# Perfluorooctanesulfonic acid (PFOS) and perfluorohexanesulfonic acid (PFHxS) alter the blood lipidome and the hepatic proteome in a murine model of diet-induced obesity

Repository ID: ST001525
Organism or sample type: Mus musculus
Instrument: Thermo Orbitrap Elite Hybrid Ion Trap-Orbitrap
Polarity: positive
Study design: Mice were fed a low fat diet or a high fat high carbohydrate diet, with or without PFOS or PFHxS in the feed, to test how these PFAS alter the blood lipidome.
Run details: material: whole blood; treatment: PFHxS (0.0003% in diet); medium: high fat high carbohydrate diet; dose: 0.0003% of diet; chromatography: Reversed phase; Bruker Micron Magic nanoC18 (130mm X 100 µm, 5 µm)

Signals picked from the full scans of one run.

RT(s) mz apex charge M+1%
92 595.153 4.9e5 - -
92 947.219 4.8e5 - -
92 713.091 2.5e5 - -
96 815.214 7.3e6 1 68
96 577.126 3.2e6 1 44
96 741.195 2.1e6 1 63
96 651.145 1.2e6 1 54
96 1229.297 1.2e6 1 57
96 1005.220 9.5e5 - -
96 1300.318 6.9e5 - -
96 1000.267 5.6e5 1 88
96 785.146 4.3e5 1 56
96 894.228 4.1e5 - -
96 753.174 3.4e5 - -
96 1135.247 3.1e5 1 113
96 949.218 3.0e5 - -
99 855.206 1.0e7 1 71
99 781.187 7.5e6 1 66
99 1003.243 4.8e6 1 90
99 913.193 4.5e6 1 81
99 760.585 4.3e6 1 51
99 610.184 3.6e6 1 45
99 575.126 2.1e6 1 40
99 987.211 1.1e6 1 86
99 649.145 5.3e5 1 47
99 1061.230 5.1e5 1 101
99 1299.318 4.8e5 - -
99 535.134 4.4e5 - -
99 727.143 4.2e5 1 59
99 934.221 3.3e5 - -
99 1303.317 2.8e5 - -
99 550.022 2.8e5 - -
99 774.600 2.6e5 - -
102 765.156 1.1e7 1 61
102 500.128 2.0e6 - -
102 734.569 1.3e6 - -
102 837.196 1.3e6 1 74
102 786.600 1.1e6 1 48
102 746.605 8.6e5 1 50
102 911.214 8.2e5 - -
